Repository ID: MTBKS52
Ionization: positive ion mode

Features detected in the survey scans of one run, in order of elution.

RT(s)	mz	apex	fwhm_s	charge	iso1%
171	130.009	1.4e1	6	-	-
171	259.043	4.2e1	2	-	-
171	159.027	3.8e1	5	-	-
172	204.149	9.6e0	4	-	-
172	185.972	9.1e0	3	-	-
173	130.971	4.0e1	3	-	-
174	156.965	8.1e0	4	-	-
175	231.165	3.1e1	4	-	-
175	179.125	1.1e1	5	-	-
175	102.092	1.1e1	6	-	-
181	186.954	2.7e1	19	-	-
181	102.017	1.8e1	4	-	-
181	111.983	1.3e1	8	-	-
181	156.965	7.1e0	5	-	-
182	130.965	4.4e1	9	-	-
182	171.993	8.1e0	4	-	-
183	110.012	8.1e0	4	-	-
183	128.951	4.1e1	11	-	-
183	130.968	3.8e1	7	-	-
184	143.964	8.1e0	5	-	-
184	503.124	1.0e1	2	-	-
185	116.975	8.1e0	6	-	-
185	114.972	1.3e1	4	-	-
186	158.001	2.5e1	5	-	-
186	186.963	2.0e1	3	-	-
187	229.149	3.1e1	9	-	-
187	102.009	1.1e1	7	-	-
188	111.020	3.0e1	17	-	-
188	139.020	7.2e0	5	-	-
189	332.187	1.5e1	3	-	-
189	112.017	1.0e1	5	-	-
189	130.006	1.5e1	11	-	-
189	111.983	1.1e1	5	-	-
190	130.968	5.2e1	21	-	-
191	141.960	4.1e1	6	-	-
191	112.961	1.1e1	5	-	-
191	145.929	1.4e1	3	-	-
191	171.997	9.1e0	4	-	-
192	115.963	1.1e1	12	-	-
192	130.063	1.9e1	3	-	-
192	192.065	1.7e1	5	-	-
192	102.019	1.4e1	3	-	-
193	303.141	3.0e1	3	-	-
193	146.061	2.4e1	4	-	-
193	110.020	9.1e0	5	-	-
193	186.959	2.4e1	14	-	-
193	111.983	1.2e1	3	-	-
194	140.047	1.7e1	3	-	-
194	128.948	3.9e1	3	-	-
194	353.083	3.1e1	3	-	-
194	243.016	1.2e1	4	-	-
195	307.168	5.5e1	5	-	-
195	102.016	1.3e1	6	-	-
195	787.188	2.9e1	4	-	-
196	158.005	3.0e1	14	-	-
196	156.972	1.2e1	6	-	-
196	599.160	1.1e1	4	-	-
197	128.952	4.2e1	15	-	-
197	111.022	2.5e1	6	-	-
197	100.506	1.1e1	3	-	-
198	130.011	1.4e1	3	-	-
198	359.228	4.6e1	2	-	-
199	115.970	9.5e0	6	-	-
199	259.111	8.1e0	3	-	-
200	112.014	1.0e1	8	-	-
201	130.966	5.0e1	33	-	-
201	757.210	4.6e1	3	-	-
202	141.960	4.5e1	9	-	-
203	114.089	1.1e1	3	-	-
204	581.143	1.1e1	4	-	-
205	112.957	1.0e1	5	-	-
205	236.090	8.5e0	2	-	-
206	102.014	1.4e1	5	-	-
206	114.968	1.0e1	4	-	-
207	158.006	2.7e1	5	-	-
207	102.092	1.5e1	18	-	-
207	110.014	9.1e0	6	-	-
208	128.955	3.5e1	4	-	-
208	787.212	3.6e1	3	-	-
209	111.020	3.3e1	12	-	-
209	143.956	7.1e0	3	-	-
210	158.001	3.3e1	13	-	-
210	186.954	3.1e1	8	-	-
210	344.175	1.1e1	3	-	-
212	115.962	9.6e0	7	-	-
213	112.959	8.8e0	4	-	-
213	102.087	9.1e0	8	-	-
213	417.223	7.4e0	3	-	-
214	117.092	4.5e1	2	-	-
214	347.131	4.3e1	2	-	-
214	110.019	1.2e1	9	-	-
214	102.094	9.7e0	6	-	-
214	236.943	9.1e0	3	-	-
214	141.961	3.8e1	4	-	-
214	233.985	1.9e1	3	-	-
215	117.938	1.2e1	7	-	-
215	100.512	9.1e0	5	-	-
216	436.176	5.2e1	10	-	-
216	128.952	3.1e1	4	-	-
216	293.115	2.2e1	3	-	-
